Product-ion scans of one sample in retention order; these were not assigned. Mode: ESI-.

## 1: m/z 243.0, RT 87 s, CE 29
{96.7, 0.07} {110.9, 0.03} {162.9, 0.88} {164.0, 0.04} {170.8, 1.00} {171.9, 0.05} {200.1, 0.08}

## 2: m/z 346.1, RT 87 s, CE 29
{210.8, 1.00} {211.9, 0.02}

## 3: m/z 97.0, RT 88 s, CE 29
{52.7, 1.00}

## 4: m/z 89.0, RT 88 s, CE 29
{87.8, 0.13} {88.7, 1.00}

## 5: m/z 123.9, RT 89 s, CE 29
{61.7, 1.00} {79.5, 0.79} {103.9, 0.03} {104.8, 0.05} {123.9, 0.22}

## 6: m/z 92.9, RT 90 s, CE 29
{71.9, 0.01} {73.0, 0.02} {73.9, 0.01} {92.7, 1.00}

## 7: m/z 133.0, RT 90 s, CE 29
{114.9, 0.02} {132.9, 1.00}

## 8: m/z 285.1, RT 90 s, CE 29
{241.2, 1.00} {242.2, 0.08}

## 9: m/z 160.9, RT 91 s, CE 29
{72.8, 0.06} {88.9, 0.05} {100.7, 0.15} {112.9, 0.06} {116.8, 1.00} {131.0, 0.17} {132.4, 0.05} {133.0, 0.09} {142.9, 0.05} {160.9, 0.07}

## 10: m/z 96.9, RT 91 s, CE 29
{52.8, 0.02} {96.7, 1.00}

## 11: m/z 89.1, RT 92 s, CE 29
{74.9, 0.01} {88.8, 1.00}

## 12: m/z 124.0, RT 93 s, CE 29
{61.7, 1.00} {79.6, 0.77} {91.9, 0.03} {103.8, 0.02} {104.9, 0.09} {105.9, 0.02} {123.8, 0.28}

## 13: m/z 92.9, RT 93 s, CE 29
{60.7, 0.01} {72.8, 0.01} {92.9, 1.00}

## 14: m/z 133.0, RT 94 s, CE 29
{114.8, 0.02} {132.9, 1.00}

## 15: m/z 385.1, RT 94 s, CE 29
{223.0, 1.00}

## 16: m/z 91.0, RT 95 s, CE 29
{71.1, 0.01} {88.8, 0.01} {90.9, 1.00}

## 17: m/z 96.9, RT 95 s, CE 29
{52.7, 0.03} {96.6, 1.00}

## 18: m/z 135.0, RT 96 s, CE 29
{133.9, 1.00} {134.9, 0.06}

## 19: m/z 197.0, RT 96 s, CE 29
{61.7, 1.00}

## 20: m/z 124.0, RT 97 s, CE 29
{61.7, 1.00} {79.7, 0.97} {91.7, 0.05} {92.7, 0.03} {103.9, 0.05} {105.0, 0.10} {123.9, 0.31}

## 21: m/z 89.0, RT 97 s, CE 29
{70.9, 0.01} {74.8, 0.01} {88.7, 1.00}

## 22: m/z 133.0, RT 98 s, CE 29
{114.9, 0.03} {132.9, 1.00}

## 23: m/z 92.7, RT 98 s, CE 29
{72.8, 0.01} {92.8, 1.00}

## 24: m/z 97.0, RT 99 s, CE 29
{52.8, 0.02} {96.7, 1.00}

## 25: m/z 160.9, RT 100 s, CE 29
{72.9, 0.05} {88.9, 0.04} {100.7, 0.15} {112.9, 0.07} {116.8, 1.00} {130.0, 0.04} {130.9, 0.13} {133.0, 0.14} {142.8, 0.05} {160.9, 0.08}

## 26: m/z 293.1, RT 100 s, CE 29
{88.8, 0.02} {100.8, 0.07} {112.9, 0.08} {118.8, 0.04} {130.9, 1.00} {131.9, 0.06} {142.9, 0.03} {172.9, 0.08} {179.9, 0.04} {249.0, 0.04}

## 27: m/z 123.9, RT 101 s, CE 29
{61.7, 1.00} {79.6, 0.78} {91.8, 0.02} {103.7, 0.04} {104.8, 0.08} {123.8, 0.21}

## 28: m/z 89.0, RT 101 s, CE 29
{75.9, 0.01} {88.6, 1.00}

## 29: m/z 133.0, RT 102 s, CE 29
{114.8, 0.03} {133.0, 1.00}

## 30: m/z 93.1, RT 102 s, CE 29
{60.9, 0.01} {61.9, 0.01} {89.9, 0.01} {92.8, 1.00}

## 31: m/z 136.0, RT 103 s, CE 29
{90.8, 0.03} {105.9, 0.01} {116.8, 0.02} {135.8, 1.00}

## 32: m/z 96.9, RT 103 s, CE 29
{52.7, 0.04} {96.9, 1.00}

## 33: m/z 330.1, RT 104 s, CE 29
{133.9, 0.03} {134.9, 0.03} {312.1, 1.00} {313.1, 0.10}

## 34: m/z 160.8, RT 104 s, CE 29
{58.8, 0.03} {72.8, 0.05} {88.8, 0.05} {100.7, 0.13} {113.0, 0.03} {116.7, 1.00} {130.9, 0.12} {133.0, 0.10} {142.9, 0.06} {160.9, 0.10}

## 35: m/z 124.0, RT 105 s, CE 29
{61.6, 1.00} {79.2, 0.21} {79.8, 0.58} {103.7, 0.03} {104.8, 0.07} {123.8, 0.23}

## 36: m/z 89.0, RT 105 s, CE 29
{59.0, 0.01} {76.1, 0.01} {77.0, 0.01} {88.7, 1.00}

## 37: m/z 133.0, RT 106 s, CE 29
{114.9, 0.03} {132.9, 1.00}

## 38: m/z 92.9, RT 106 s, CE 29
{60.9, 0.01} {72.7, 0.01} {92.8, 1.00}

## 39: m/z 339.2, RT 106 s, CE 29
{112.7, 0.03} {130.7, 0.05} {148.9, 0.04} {161.0, 0.04} {207.0, 1.00} {208.1, 0.08}

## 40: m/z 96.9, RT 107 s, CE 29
{52.7, 0.02} {96.8, 1.00}

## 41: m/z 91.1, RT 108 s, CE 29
{75.9, 0.01} {77.0, 0.01} {90.7, 1.00}

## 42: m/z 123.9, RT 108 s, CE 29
{61.6, 1.00} {79.6, 0.73} {103.9, 0.02} {104.9, 0.08} {123.8, 0.24}

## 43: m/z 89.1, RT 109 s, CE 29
{59.0, 0.91} {75.9, 1.00}

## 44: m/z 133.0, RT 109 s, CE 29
{114.9, 0.03} {132.9, 1.00}

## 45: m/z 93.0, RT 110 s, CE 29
{91.8, 0.21} {92.8, 1.00}

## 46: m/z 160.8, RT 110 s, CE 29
{72.8, 0.07} {88.8, 0.03} {100.9, 0.11} {112.8, 0.06} {114.9, 0.04} {116.7, 1.00} {130.7, 0.19} {132.8, 0.14} {143.0, 0.04} {160.9, 0.11}

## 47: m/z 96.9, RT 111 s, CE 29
{52.7, 0.03} {96.7, 1.00}

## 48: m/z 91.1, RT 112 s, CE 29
{89.0, 0.02} {90.8, 1.00}

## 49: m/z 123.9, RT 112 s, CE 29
{61.7, 1.00} {79.6, 0.83} {91.8, 0.02} {103.9, 0.03} {104.7, 0.08} {105.9, 0.03} {123.9, 0.26}

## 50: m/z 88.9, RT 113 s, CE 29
{74.9, 0.01} {88.7, 1.00}

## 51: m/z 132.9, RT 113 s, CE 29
{114.9, 0.02} {132.9, 1.00}

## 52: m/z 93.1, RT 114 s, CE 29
{72.9, 0.01} {73.9, 0.01} {92.8, 1.00}

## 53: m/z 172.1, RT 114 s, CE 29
{72.8, 0.03} {153.0, 0.47} {154.0, 0.98} {172.0, 1.00}

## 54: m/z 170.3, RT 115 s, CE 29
{71.9, 0.04} {152.0, 0.51} {153.0, 1.00} {154.0, 0.05} {170.0, 0.30}

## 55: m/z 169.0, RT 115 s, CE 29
{71.8, 0.03} {151.0, 0.04} {152.0, 1.00} {152.9, 0.44} {169.1, 0.23}

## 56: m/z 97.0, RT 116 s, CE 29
{52.7, 0.03} {96.7, 1.00}

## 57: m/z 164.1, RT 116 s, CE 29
{71.8, 0.02} {146.9, 0.78} {163.9, 1.00}

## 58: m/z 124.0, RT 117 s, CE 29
{61.8, 1.00} {78.2, 0.02} {79.1, 0.16} {79.8, 0.64} {105.0, 0.09} {123.8, 0.25}

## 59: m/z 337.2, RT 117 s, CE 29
{163.1, 0.07} {190.9, 1.00}

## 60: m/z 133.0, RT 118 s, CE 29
{114.9, 0.02} {133.0, 1.00}

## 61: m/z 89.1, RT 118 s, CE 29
{74.8, 0.01} {88.7, 1.00}

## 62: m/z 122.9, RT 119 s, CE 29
{59.7, 0.03} {77.9, 0.08} {102.0, 0.02} {105.1, 0.03} {122.9, 1.00}

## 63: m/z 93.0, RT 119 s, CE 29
{77.9, 0.01} {92.7, 1.00}

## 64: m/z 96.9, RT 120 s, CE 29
{52.7, 0.02} {96.7, 1.00}

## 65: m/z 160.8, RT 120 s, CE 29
{72.8, 0.05} {88.7, 0.05} {96.7, 0.04} {100.9, 0.10} {112.9, 0.06} {116.7, 1.00} {130.1, 0.05} {130.9, 0.12} {132.8, 0.18} {160.8, 0.09}

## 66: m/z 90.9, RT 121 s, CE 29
{71.0, 0.01} {76.9, 0.01} {90.8, 1.00}

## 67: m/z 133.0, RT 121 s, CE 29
{114.9, 0.02} {133.0, 1.00}

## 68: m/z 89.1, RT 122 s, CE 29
{61.0, 0.03} {71.0, 0.03} {74.8, 1.00}

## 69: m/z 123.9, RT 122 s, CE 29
{61.7, 1.00} {79.1, 0.22} {79.8, 0.56} {103.9, 0.02} {105.0, 0.08} {124.0, 0.25}

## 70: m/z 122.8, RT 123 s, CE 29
{59.7, 0.05} {77.8, 0.06} {93.7, 0.04} {103.0, 0.02} {103.9, 0.03} {104.9, 0.01} {107.9, 0.02} {122.8, 1.00}

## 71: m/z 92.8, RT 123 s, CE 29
{61.9, 0.01} {87.0, 0.01} {92.8, 1.00}

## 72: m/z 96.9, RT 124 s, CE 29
{52.7, 0.03} {96.7, 1.00}

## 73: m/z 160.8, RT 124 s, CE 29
{72.8, 0.09} {96.8, 0.05} {100.8, 0.10} {112.8, 0.08} {114.9, 0.04} {116.8, 1.00} {130.8, 0.18} {132.8, 0.20} {142.9, 0.07} {160.9, 0.11}

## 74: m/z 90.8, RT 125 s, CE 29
{89.2, 0.03} {90.8, 1.00}

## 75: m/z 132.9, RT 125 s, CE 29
{114.9, 0.02} {132.8, 1.00}

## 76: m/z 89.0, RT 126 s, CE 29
{87.7, 0.13} {88.7, 1.00}

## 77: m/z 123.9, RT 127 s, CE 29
{59.8, 0.02} {61.6, 1.00} {79.1, 0.24} {79.8, 0.61} {103.8, 0.03} {104.9, 0.10} {123.7, 0.25}

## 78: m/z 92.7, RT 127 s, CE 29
{72.8, 0.02} {92.7, 1.00}

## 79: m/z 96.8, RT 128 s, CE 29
{52.7, 0.03} {96.7, 1.00}

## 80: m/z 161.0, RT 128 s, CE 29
{72.8, 0.12} {88.8, 0.06} {100.8, 0.10} {112.8, 0.07} {114.9, 0.04} {116.7, 1.00} {130.8, 0.13} {132.8, 0.18} {143.0, 0.08} {161.0, 0.15}

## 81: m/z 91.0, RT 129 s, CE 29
{71.9, 0.01} {75.0, 0.01} {89.0, 0.01} {90.7, 1.00}

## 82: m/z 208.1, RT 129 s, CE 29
{119.0, 0.05} {119.9, 0.17} {121.0, 0.09} {145.0, 0.04} {146.0, 0.07} {164.0, 1.00} {165.0, 0.05} {188.9, 0.02} {189.9, 0.07}

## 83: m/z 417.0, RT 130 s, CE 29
{207.9, 1.00}

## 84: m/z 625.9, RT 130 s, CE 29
{207.9, 0.05} {315.4, 0.07} {414.3, 0.35} {415.2, 1.00} {416.2, 0.66} {417.3, 0.20} {418.1, 0.07} {565.8, 0.04} {605.9, 0.05} {608.0, 0.06}

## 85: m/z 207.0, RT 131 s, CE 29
{118.8, 0.08} {119.9, 0.22} {120.9, 0.09} {145.0, 0.05} {146.1, 0.09} {163.0, 0.20} {163.9, 1.00} {189.0, 0.04} {190.0, 0.08}

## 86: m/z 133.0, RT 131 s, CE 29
{114.9, 0.01} {132.9, 1.00}

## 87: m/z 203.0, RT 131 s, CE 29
{115.9, 0.28} {141.9, 0.10} {158.9, 1.00} {160.0, 0.03} {172.9, 0.03} {185.9, 0.09} {203.0, 0.03}

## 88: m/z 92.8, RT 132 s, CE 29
{91.8, 0.19} {92.8, 1.00}

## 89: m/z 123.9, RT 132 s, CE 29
{61.6, 1.00} {78.8, 0.09} {79.7, 0.72} {91.6, 0.03} {103.9, 0.03} {104.9, 0.06} {123.9, 0.25}

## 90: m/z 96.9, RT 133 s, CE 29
{52.7, 0.03} {96.7, 1.00}

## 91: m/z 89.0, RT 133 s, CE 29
{87.8, 0.16} {88.7, 1.00}

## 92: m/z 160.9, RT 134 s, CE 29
{72.8, 0.10} {88.8, 0.06} {96.8, 0.05} {100.7, 0.09} {113.0, 0.08} {116.8, 1.00} {130.9, 0.20} {133.0, 0.18} {142.9, 0.07} {161.0, 0.14}

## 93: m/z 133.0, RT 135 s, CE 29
{114.9, 0.02} {133.0, 1.00}

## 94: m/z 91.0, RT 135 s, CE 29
{88.8, 0.01} {90.7, 1.00}

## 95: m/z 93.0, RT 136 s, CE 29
{76.9, 0.01} {92.8, 1.00}

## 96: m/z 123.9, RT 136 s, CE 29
{61.8, 1.00} {78.8, 0.05} {79.6, 0.73} {92.8, 0.02} {103.9, 0.02} {104.8, 0.09} {123.8, 0.35}

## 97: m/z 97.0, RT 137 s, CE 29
{52.7, 0.03} {96.8, 1.00}

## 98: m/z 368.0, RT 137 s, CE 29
{118.9, 0.02} {142.9, 0.03} {160.9, 0.05} {178.8, 1.00} {250.8, 0.07} {350.1, 0.73}

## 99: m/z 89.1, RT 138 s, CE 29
{88.0, 0.22} {88.8, 1.00}

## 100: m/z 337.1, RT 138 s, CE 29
{115.9, 0.04} {162.9, 0.06} {172.9, 1.00} {219.1, 0.05} {230.0, 0.02}

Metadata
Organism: Nicotiana tabacum
Material: leaf
Strain: White Burley
Method: LC-MS negative ion mode, Thermo LTQ
Study: M-CMV infected Nicotiana tabacum
Accession: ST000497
